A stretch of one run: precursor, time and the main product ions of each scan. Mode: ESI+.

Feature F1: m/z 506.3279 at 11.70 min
**High (20-100%)** 376.1731 / 377.1764 / 433.2381
**Mid (5-20%)** 104.1069 / 155.0095 / 184.0721 / 185.1267 / 273.2274 / 274.2296 / 320.1113 / 321.1141 / 375.1682 / 432.2343 / 489.3019
**Low (0-5%)** 97.0094 / 233.1905 / 319.1103 / 427.1456

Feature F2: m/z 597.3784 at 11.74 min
**High (20-100%)** 345.2173 / 355.3073 / 415.4144 / 454.2957 / 463.3885 / 509.4251 / 522.0745 / 534.4077 / 537.5269 / 539.4143 / 541.1786 / 552.4346 / 561.7167 / 567.0014 / 579.3640 / 580.3275 / 582.0470 / 587.8824

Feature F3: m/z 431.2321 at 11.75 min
**High (20-100%)** 319.1077 / 375.1701
**Mid (5-20%)** 263.0451
**Low (0-5%)** 98.9836

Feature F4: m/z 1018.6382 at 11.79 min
**High (20-100%)** 531.3174 / 532.2661
**Mid (5-20%)** 533.3423 / 810.4497 / 958.7527 / 959.5798 / 962.4510 / 1001.8864
**Low (0-5%)** 500.2896 / 518.5441 / 604.3668 / 784.7310 / 878.3975 / 921.0183 / 925.0078 / 965.0508 / 982.4060 / 1000.6576

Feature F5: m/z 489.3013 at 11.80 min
**High (20-100%)** 320.1114 / 376.1736 / 377.1765
**Mid (5-20%)** 319.1063 / 321.1143 / 375.1694 / 433.2377
**Low (0-5%)** 97.1322 / 308.3199 / 432.2335

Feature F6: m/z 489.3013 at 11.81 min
**High (20-100%)** 432.3206 / 433.2499
**Mid (5-20%)** 376.2027 / 377.2006 / 433.9690
**Low (0-5%)** 431.3564

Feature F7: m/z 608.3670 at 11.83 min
**High (20-100%)** 423.3182 / 503.4080 / 508.5034 / 510.5280 / 545.2831 / 552.2045 / 563.2881 / 590.4029 / 591.4257
**Mid (5-20%)** 467.4820 / 496.3505 / 505.0941 / 520.5444 / 544.2414 / 548.2501 / 550.5553 / 570.4331 / 572.3765

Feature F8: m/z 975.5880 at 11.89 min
**High (20-100%)** 375.1613 / 376.1671 / 377.1337 / 431.3290 / 432.2486 / 433.2474 / 487.3146 / 488.3018 / 489.2829
**Mid (5-20%)** 262.9946 / 319.0353 / 320.1492 / 919.5278
**Low (0-5%)** 264.0298 / 321.1865 / 489.9861

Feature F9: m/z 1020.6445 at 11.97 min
**High (20-100%)** 533.4294 / 1002.4807 / 1020.6450
**Mid (5-20%)** 409.2755 / 512.2682 / 531.3959 / 532.3481 / 844.7350 / 862.2751 / 864.7947
**Low (0-5%)** 469.3253 / 516.3599 / 534.2079 / 631.2582 / 835.3987 / 908.5785 / 935.3066 / 964.4448

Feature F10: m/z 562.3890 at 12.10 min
**High (20-100%)** 487.4330 / 489.2966 / 506.3253 / 517.4118 / 544.3958 / 545.5879
**Mid (5-20%)** 293.3067 / 362.3772 / 431.3524 / 465.3120 / 474.4591 / 499.4142 / 500.9433 / 503.7783 / 504.4855 / 520.2581 / 527.3575 / 530.3632

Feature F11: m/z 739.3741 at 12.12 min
**High (20-100%)** 274.0349 / 275.1747 / 545.4706 / 554.5569 / 611.2078 / 641.5743 / 652.5577 / 665.3625 / 676.5046 / 679.8392 / 681.3314 / 695.5975 / 721.3588 / 722.2988
**Mid (5-20%)** 255.0521 / 565.6208 / 598.5264 / 674.0361

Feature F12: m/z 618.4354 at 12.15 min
**High (20-100%)** 555.3336 / 560.2623 / 573.3723 / 600.3947
**Mid (5-20%)** 132.0895 / 441.2974 / 447.2746 / 463.3830 / 491.5503 / 503.0532 / 519.2659 / 520.4302 / 525.4347 / 537.4438 / 562.3812 / 582.7390 / 583.5209 / 601.5247

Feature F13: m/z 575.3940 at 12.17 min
**High (20-100%)** 390.3128 / 530.4001 / 557.4384
**Mid (5-20%)** 127.1215 / 357.2805 / 404.4084 / 440.6936 / 456.5236 / 477.4408 / 488.5439 / 512.3008 / 515.3971 / 516.7667 / 517.4926 / 529.6171 / 533.3698 / 558.3366
**Low (0-5%)** 487.4029

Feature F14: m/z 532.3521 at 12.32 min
**High (20-100%)** 375.1703 / 431.2325 / 487.2946
**Mid (5-20%)** 532.3520
**Low (0-5%)** 319.1079

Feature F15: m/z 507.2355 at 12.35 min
**High (20-100%)** 421.3689 / 445.2679 / 463.3444 / 489.3612 / 490.4032 / 491.4490
**Mid (5-20%)** 195.0106 / 297.2296 / 337.1820 / 383.3486 / 384.3551 / 415.2388 / 447.2625 / 449.4346 / 450.3674 / 453.3667 / 454.3207 / 465.4507

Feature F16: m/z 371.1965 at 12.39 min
**High (20-100%)** 158.9960 / 215.0489 / 259.1859 / 329.0648 / 353.1392
**Mid (5-20%)** 101.0927 / 129.0638 / 147.0456 / 165.0471 / 194.9833 / 241.1943 / 311.0804 / 315.1867 / 355.0945
**Low (0-5%)** 211.0817 / 268.3029 / 295.0779 / 301.2002

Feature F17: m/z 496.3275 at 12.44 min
**High (20-100%)** 478.3861
**Mid (5-20%)** 104.1035 / 184.0536 / 185.0599 / 186.0216 / 451.3353 / 477.3918 / 479.3978
**Low (0-5%)** 105.1384 / 440.1955 / 476.3268

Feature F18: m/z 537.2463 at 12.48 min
**High (20-100%)** 149.0439 / 167.0543 / 184.0721 / 281.0493 / 282.0498 / 299.0597 / 300.0608 / 344.9739 / 345.9741 / 416.0346
**Mid (5-20%)** 150.0430 / 221.0827 / 223.0622 / 341.0136 / 342.0168 / 359.0260 / 360.0262 / 415.0345

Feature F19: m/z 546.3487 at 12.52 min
**High (20-100%)** 184.0721 / 185.0758
**Mid (5-20%)** 133.0851 / 186.0765
**Low (0-5%)** 100.1116 / 104.1065 / 106.0494 / 165.0897 / 291.2305 / 403.2305 / 528.3317 / 546.3406

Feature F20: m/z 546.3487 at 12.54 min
**High (20-100%)** 184.0022 / 184.9717 / 528.3489 / 529.4176
**Mid (5-20%)** 186.0078 / 361.2640 / 441.2998 / 501.4124
**Low (0-5%)** 403.3453 / 483.3415 / 485.2889 / 526.4072 / 527.4446

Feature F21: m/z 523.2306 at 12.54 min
**High (20-100%)** 153.0264 / 184.0723 / 185.0760 / 186.0765
**Mid (5-20%)** 151.0282 / 171.0366
**Low (0-5%)** 104.1065 / 124.9990 / 435.1189

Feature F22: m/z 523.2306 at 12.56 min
**High (20-100%)** 184.0043 / 184.9975 / 186.1132 / 465.2777 / 481.2712 / 504.4246 / 505.3771 / 506.4163
**Mid (5-20%)** 267.1264 / 341.2188 / 425.1749 / 449.1125 / 450.2761 / 460.5351 / 463.3080 / 467.1931 / 477.7759 / 478.7447

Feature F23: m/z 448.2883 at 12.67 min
**High (20-100%)** 403.1740
**Mid (5-20%)** 242.9625 / 329.0676 / 392.1971
**Low (0-5%)** 385.3145 / 391.1446 / 403.8482 / 417.1901 / 430.3950

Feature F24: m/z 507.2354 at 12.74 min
**High (20-100%)** 273.2558 / 274.2166 / 383.2725 / 447.2432 / 449.2791 / 462.2762 / 488.3408 / 489.3812 / 490.3940
**Mid (5-20%)** 195.0344 / 275.3431 / 374.3000 / 400.3302 / 408.2916 / 419.5130 / 444.3755 / 461.4457 / 497.8737

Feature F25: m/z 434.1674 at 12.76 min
**High (20-100%)** 297.0732 / 389.0549
**Mid (5-20%)** 371.2295
**Low (0-5%)** 166.9928 / 377.2297 / 386.8916 / 389.8871 / 416.4889

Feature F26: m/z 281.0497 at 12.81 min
**High (20-100%)** 263.1988
**Mid (5-20%)** 123.1405 / 165.1544 / 207.1202 / 221.1794 / 235.2206 / 245.1821 / 262.3298 / 264.1611
**Low (0-5%)** 121.1335 / 155.1779 / 167.1442 / 193.0693 / 205.1103 / 211.0629 / 223.1758 / 225.2789 / 249.2781

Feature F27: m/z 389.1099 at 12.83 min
**High (20-100%)** 326.3088 / 332.1760 / 333.1530 / 344.2784 / 371.2421
**Mid (5-20%)** 215.0989 / 271.3003 / 279.1405 / 297.0665 / 328.1343 / 329.1546 / 330.9530 / 343.2847 / 347.9906 / 351.3052 / 357.2171 / 367.6572 / 372.2498

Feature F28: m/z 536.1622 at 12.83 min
**High (20-100%)** 149.0441 / 281.0498 / 299.0604 / 344.9747 / 415.0348
**Mid (5-20%)** 167.0545 / 184.0723 / 221.0831 / 223.0625 / 239.0933 / 326.9637 / 341.0162 / 359.0269
**Low (0-5%)** 147.0648 / 225.0417 / 355.0665 / 476.8682 / 503.1053

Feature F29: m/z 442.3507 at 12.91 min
**High (20-100%)** 239.1528 / 271.2216 / 383.3197 / 397.2749 / 424.3179
**Mid (5-20%)** 137.1014 / 151.0405 / 221.1930 / 242.1705 / 245.2566 / 263.2330 / 270.2775 / 337.2454 / 365.3398 / 379.2867 / 382.1682 / 396.4424 / 425.3418

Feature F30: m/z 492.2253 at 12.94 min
**High (20-100%)** 335.0427 / 391.1048 / 447.1672
**Mid (5-20%)** 161.0353
**Low (0-5%)** 100.1118 / 179.0455 / 184.0715 / 207.0790 / 259.0108

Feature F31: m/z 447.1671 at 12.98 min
**High (20-100%)** 391.1171
**Mid (5-20%)** 141.0818 / 289.1421 / 307.2139 / 431.1214
**Low (0-5%)** 183.0234 / 335.0607 / 429.2078

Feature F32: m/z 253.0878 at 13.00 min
**High (20-100%)** 195.0135 / 211.1047 / 235.1883
**Mid (5-20%)** 125.1488 / 193.1244 / 207.1686 / 211.9967 / 217.2115 / 225.2307
**Low (0-5%)** 109.1504 / 121.1416 / 141.1467 / 151.1575 / 169.0983 / 171.1296 / 176.9792 / 197.2356

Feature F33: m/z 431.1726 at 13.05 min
**High (20-100%)** 271.1541 / 318.9172 / 320.8589 / 335.1316 / 375.0997
**Mid (5-20%)** 215.0482 / 241.1237 / 243.0089 / 279.0352 / 353.1922
**Low (0-5%)** 159.0313 / 223.0499 / 237.1070 / 311.2424 / 343.0024 / 367.4259 / 386.2919 / 413.3032

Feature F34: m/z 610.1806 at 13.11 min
**High (20-100%)** 184.0721 / 221.0829 / 285.0080 / 299.0599 / 355.0679
**Mid (5-20%)** 149.0440 / 239.0935 / 281.0494 / 344.9745 / 400.9828 / 415.0343 / 418.9931 / 425.3227
**Low (0-5%)** 167.0542 / 225.0423 / 266.9983

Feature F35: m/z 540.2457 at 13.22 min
**High (20-100%)** 181.0249 / 283.1077 / 313.1182 / 369.1806 / 439.1255 / 495.1878
**Mid (5-20%)** 127.0148 / 179.0456 / 195.0409 / 209.0559 / 227.0453 / 257.0556 / 383.0646 / 479.1834
**Low (0-5%)** 100.1116 / 175.0153 / 184.0723 / 301.0574

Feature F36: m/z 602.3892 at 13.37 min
**High (20-100%)** 539.4141 / 543.3718 / 544.3427 / 584.3752 / 585.5105
**Mid (5-20%)** 406.4970 / 413.3506 / 497.2556 / 503.4188 / 504.2493 / 505.5426 / 509.4066 / 521.4377 / 542.3102 / 556.7980 / 557.4899 / 566.3382 / 594.2883

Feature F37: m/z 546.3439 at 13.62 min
**High (20-100%)** 528.3975 / 529.4168
**Mid (5-20%)** 485.2746 / 501.2882
**Low (0-5%)** 184.0112 / 361.3033 / 403.3067 / 527.5618

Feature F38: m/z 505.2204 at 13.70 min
**High (20-100%)** 486.3825 / 487.2955 / 488.3070
**Mid (5-20%)** 273.2916 / 362.2994 / 363.2545 / 364.3397 / 444.3519 / 445.2614 / 460.3799 / 489.1585
**Low (0-5%)** 221.1153 / 361.3303 / 446.3954 / 449.1931 / 462.5003 / 463.4034 / 485.3940

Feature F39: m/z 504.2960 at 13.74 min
**High (20-100%)** 363.2513 / 486.3172 / 487.2871
**Mid (5-20%)** 361.2377 / 444.2653
**Low (0-5%)** 362.2352 / 443.3077 / 445.2376 / 459.3280 / 484.3051 / 485.2814

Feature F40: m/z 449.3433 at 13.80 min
**High (20-100%)** 243.0698 / 337.2077 / 393.1438 / 404.2377 / 417.2297 / 431.2969
**Mid (5-20%)** 147.0701 / 157.0493 / 270.1764 / 306.2146 / 313.3288 / 335.1150 / 336.2029 / 389.3435 / 390.2730 / 392.2293 / 403.4051 / 440.6704

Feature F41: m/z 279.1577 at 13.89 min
**High (20-100%)** 148.9961 / 204.9913 / 261.1994
**Mid (5-20%)** 167.0066
**Low (0-5%)** 123.0906 / 219.2394 / 223.2101 / 237.1689 / 243.1568

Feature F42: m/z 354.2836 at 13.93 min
**High (20-100%)** 103.0223 / 175.0488 / 337.2364
**Mid (5-20%)** 309.2589 / 336.2843

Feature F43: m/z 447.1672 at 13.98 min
**High (20-100%)** 271.1597 / 279.0432 / 335.1295 / 391.1016
**Mid (5-20%)** 215.0966 / 222.9795 / 258.9543 / 289.0949 / 431.1591
**Low (0-5%)** 141.0629 / 159.0594 / 176.9917 / 241.0764 / 243.0944 / 307.1548 / 428.4032 / 429.4449

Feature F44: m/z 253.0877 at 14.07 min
**High (20-100%)** 195.0856 / 207.2182 / 211.0211 / 235.1899
**Mid (5-20%)** 193.1292 / 217.1005 / 225.2231 / 235.9988
**Low (0-5%)** 137.1159 / 141.1447 / 151.1689 / 153.0287 / 155.0608 / 175.0083 / 177.1860 / 179.1393 / 210.0888 / 211.9976

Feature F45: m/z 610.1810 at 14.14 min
**High (20-100%)** 184.0723 / 221.0833 / 285.0083 / 355.0682
**Mid (5-20%)** 149.0441 / 239.0937 / 281.0498 / 299.0603 / 344.9746 / 400.9826 / 415.0344 / 418.9937
**Low (0-5%)** 167.0551 / 266.9973 / 425.3254

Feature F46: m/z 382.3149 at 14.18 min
**High (20-100%)** 103.0286 / 175.0542 / 337.1513 / 364.2165
**Mid (5-20%)** 309.2166 / 319.2147 / 322.0331 / 323.1909 / 324.2286 / 347.3975 / 354.1954 / 365.2347
**Low (0-5%)** 113.0666 / 284.2925 / 285.0377 / 308.3810 / 325.1821 / 339.1259

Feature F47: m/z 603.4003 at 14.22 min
**High (20-100%)** 546.3694 / 587.4579
**Mid (5-20%)** 441.3434 / 541.4033 / 545.2549 / 559.5449 / 586.5369
**Low (0-5%)** 184.0438 / 263.2469 / 299.3577 / 463.3952 / 483.0374 / 506.5569 / 513.5198 / 523.3301 / 543.4978 / 558.8995 / 568.3813

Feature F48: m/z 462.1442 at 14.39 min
**High (20-100%)** 444.5461 / 445.1808
**Mid (5-20%)** 399.3016 / 417.2459 / 445.7839
**Low (0-5%)** 169.2131 / 341.1204 / 388.2030 / 404.4792 / 429.2349 / 443.4922

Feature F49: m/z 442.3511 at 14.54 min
**High (20-100%)** 271.2185 / 397.3058
**Mid (5-20%)** 316.2479 / 379.3447 / 396.6808 / 424.2921 / 425.3824
**Low (0-5%)** 242.1562 / 315.2180 / 398.0510

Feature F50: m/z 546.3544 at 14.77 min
**High (20-100%)** 184.0359 / 528.3641 / 529.3887
**Mid (5-20%)** 361.2756 / 441.2477 / 501.1788
**Low (0-5%)** 459.3246 / 483.3944 / 485.3249

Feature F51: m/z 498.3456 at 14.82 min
**High (20-100%)** 184.0722 / 185.0759 / 186.0767
**Mid (5-20%)** 498.3435
**Low (0-5%)** 104.1065 / 480.3329

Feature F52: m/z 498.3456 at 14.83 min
**High (20-100%)** 183.9746 / 184.9774 / 185.9613 / 480.2907
**Mid (5-20%)** 435.2615 / 453.3227 / 481.2629
**Low (0-5%)** 443.0429 / 478.4468

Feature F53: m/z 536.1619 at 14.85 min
**High (20-100%)** 149.0441 / 281.0498 / 299.0604 / 344.9746 / 415.0349
**Mid (5-20%)** 167.0545 / 221.0833 / 223.0624 / 239.0936 / 326.9638 / 341.0167 / 359.0270
**Low (0-5%)** 147.0647 / 184.0721 / 225.0415 / 395.2776 / 476.8703 / 503.1044

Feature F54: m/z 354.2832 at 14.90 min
**High (20-100%)** 103.0563 / 175.0561 / 337.2069
**Mid (5-20%)** 336.3215
**Low (0-5%)** 267.0382 / 308.2423 / 309.2459

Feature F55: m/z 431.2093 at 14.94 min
**High (20-100%)** 98.9837 / 225.0426 / 225.0661 / 431.2087
**Mid (5-20%)** 95.0252 / 140.9858 / 161.0717 / 208.9518 / 337.1915
**Low (0-5%)** 149.0363 / 161.0953 / 179.0818 / 210.9490 / 281.1283 / 311.2925 / 312.2946 / 343.0149 / 361.0240

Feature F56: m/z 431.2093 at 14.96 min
**High (20-100%)** 225.0547 / 318.9529 / 320.9339 / 343.1167 / 375.1888 / 413.2959
**Mid (5-20%)** 208.9882 / 225.9810 / 237.0891 / 311.3343 / 321.8706 / 337.3090 / 368.3346 / 386.2973 / 395.2620
**Low (0-5%)** 161.0142 / 342.2272 / 385.3838

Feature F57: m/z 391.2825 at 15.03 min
**High (20-100%)** 113.0948 / 148.9541 / 166.9672 / 260.9642 / 279.0687
**Mid (5-20%)** 373.2467
**Low (0-5%)** 279.9105 / 374.2643

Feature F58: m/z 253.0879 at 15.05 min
**High (20-100%)** 195.0466 / 211.0015 / 235.1853
**Mid (5-20%)** 151.1356 / 193.0479 / 207.2191 / 217.2428
**Low (0-5%)** 111.1208 / 123.1541 / 127.1317 / 169.1310 / 171.0602 / 175.0801 / 177.1972 / 209.0876 / 223.2564 / 225.2201 / 236.1926

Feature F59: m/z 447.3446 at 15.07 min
**High (20-100%)** 140.9720 / 289.1657 / 307.1680 / 391.1336 / 429.1385 / 431.0369
**Mid (5-20%)** 148.9610 / 182.9795 / 335.1728 / 342.8928 / 353.2359 / 388.2058 / 389.2574 / 411.3160 / 430.3550
**Low (0-5%)** 243.1367 / 293.1792 / 402.2026

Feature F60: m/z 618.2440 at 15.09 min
**High (20-100%)** 305.9211 / 600.3988
**Mid (5-20%)** 306.9332 / 573.4525 / 601.3605
**Low (0-5%)** 184.1761 / 346.0694 / 477.4628 / 501.7083 / 516.0799 / 519.5533 / 531.3680 / 555.5735 / 559.3986 / 560.3461 / 574.3937 / 583.4510 / 599.5564

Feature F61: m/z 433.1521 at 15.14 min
**High (20-100%)** 320.9463 / 322.9003 / 335.2608 / 377.0930 / 415.3549
**Mid (5-20%)** 127.0874 / 141.0901 / 215.1586 / 225.0841 / 269.0143 / 275.0555 / 279.0963 / 289.2247 / 293.1516 / 313.2805 / 370.3841 / 388.3454 / 414.3799

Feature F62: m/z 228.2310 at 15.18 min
**High (20-100%)** 170.1367 / 183.0999 / 193.1671 / 210.1428 / 211.0574
**Mid (5-20%)** 102.0938 / 128.0535 / 144.0843 / 158.1480 / 168.0777 / 169.0488 / 187.0512 / 192.1677
**Low (0-5%)** 99.9610 / 113.0763 / 114.1479 / 136.0381 / 142.0218

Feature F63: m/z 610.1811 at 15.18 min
**High (20-100%)** 221.0832 / 285.0082 / 299.0602 / 355.0681
**Mid (5-20%)** 149.0441 / 184.0723 / 239.0938 / 281.0497 / 400.9834 / 415.0342 / 418.9940 / 425.3246
**Low (0-5%)** 167.0544 / 225.0409 / 266.9971 / 344.9752

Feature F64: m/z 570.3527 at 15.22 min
**High (20-100%)** 552.3843 / 553.4561
**Mid (5-20%)** 183.9940 / 385.2595 / 419.3368
**Low (0-5%)** 273.2152 / 311.3341 / 371.2647 / 507.4278 / 525.3683

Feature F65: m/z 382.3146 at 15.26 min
**High (20-100%)** 103.0355 / 175.0823 / 337.2256 / 364.2090
**Mid (5-20%)** 323.9554 / 327.0088 / 347.2453 / 365.2483
**Low (0-5%)** 114.8453 / 222.1916 / 223.1324 / 252.2181 / 264.2089 / 270.0803 / 295.1256 / 322.1998 / 340.2912 / 366.1121

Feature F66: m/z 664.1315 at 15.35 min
**High (20-100%)** 479.4679 / 607.3660 / 608.3970 / 621.4890 / 646.4721 / 647.5026
**Mid (5-20%)** 518.3147 / 548.4647 / 552.3561 / 565.4160 / 601.4106 / 603.4225 / 604.6022 / 619.5416 / 620.5724 / 628.2981 / 639.2175 / 645.6935

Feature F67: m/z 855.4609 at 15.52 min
**High (20-100%)** 670.2793 / 726.2529
**Mid (5-20%)** 614.1687
**Low (0-5%)** 768.6161 / 837.6311

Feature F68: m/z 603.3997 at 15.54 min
**High (20-100%)** 545.3779
**Mid (5-20%)** 518.4229 / 585.4319
**Low (0-5%)** 265.2929 / 319.1570 / 505.4008 / 543.3726 / 544.4380 / 546.2637 / 558.3278 / 586.4802

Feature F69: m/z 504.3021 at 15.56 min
**High (20-100%)** 363.3056 / 486.3242 / 487.3169
**Mid (5-20%)** 443.3030
**Low (0-5%)** 459.3046

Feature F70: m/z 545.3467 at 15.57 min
**High (20-100%)** 104.1064 / 184.0721 / 185.0761
**Mid (5-20%)** 105.1095 / 146.9808 / 340.2897 / 486.2647 / 527.3229
**Low (0-5%)** 124.9986 / 362.0444 / 467.7846 / 496.5993

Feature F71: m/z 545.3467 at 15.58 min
**High (20-100%)** 184.0837 / 486.3724 / 500.4830 / 527.3783 / 528.4474
**Mid (5-20%)** 360.0680 / 447.3932 / 448.3143 / 459.5211 / 468.5378 / 471.4433 / 473.7766 / 481.4460 / 482.4265 / 485.3827 / 487.4416 / 488.4134 / 499.4593

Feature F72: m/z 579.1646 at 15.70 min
**High (20-100%)** 549.1619
**Mid (5-20%)** 335.1580 / 433.2324 / 523.1650 / 561.3284
**Low (0-5%)** 279.1376 / 321.9656 / 323.0045 / 497.1869 / 533.9540

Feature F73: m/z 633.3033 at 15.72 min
**High (20-100%)** 185.0576
**Mid (5-20%)** 535.4619 / 587.4532 / 588.5107 / 615.5053 / 616.4812
**Low (0-5%)** 199.1466 / 293.2993 / 532.4024 / 534.4208 / 552.2274 / 557.3089 / 572.3553 / 573.7181 / 575.3710 / 597.5994 / 603.5190 / 614.5632

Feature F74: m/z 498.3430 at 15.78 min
**High (20-100%)** 184.0146 / 479.3744 / 480.3616
**Mid (5-20%)** 104.0760 / 185.0167 / 185.9930
**Low (0-5%)** 105.0683 / 478.3643

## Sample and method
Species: Mus musculus
Acquired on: LTQ Orbitrap Velos Pro
Method: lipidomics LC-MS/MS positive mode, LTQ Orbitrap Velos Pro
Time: 1 days
Material: lung
Data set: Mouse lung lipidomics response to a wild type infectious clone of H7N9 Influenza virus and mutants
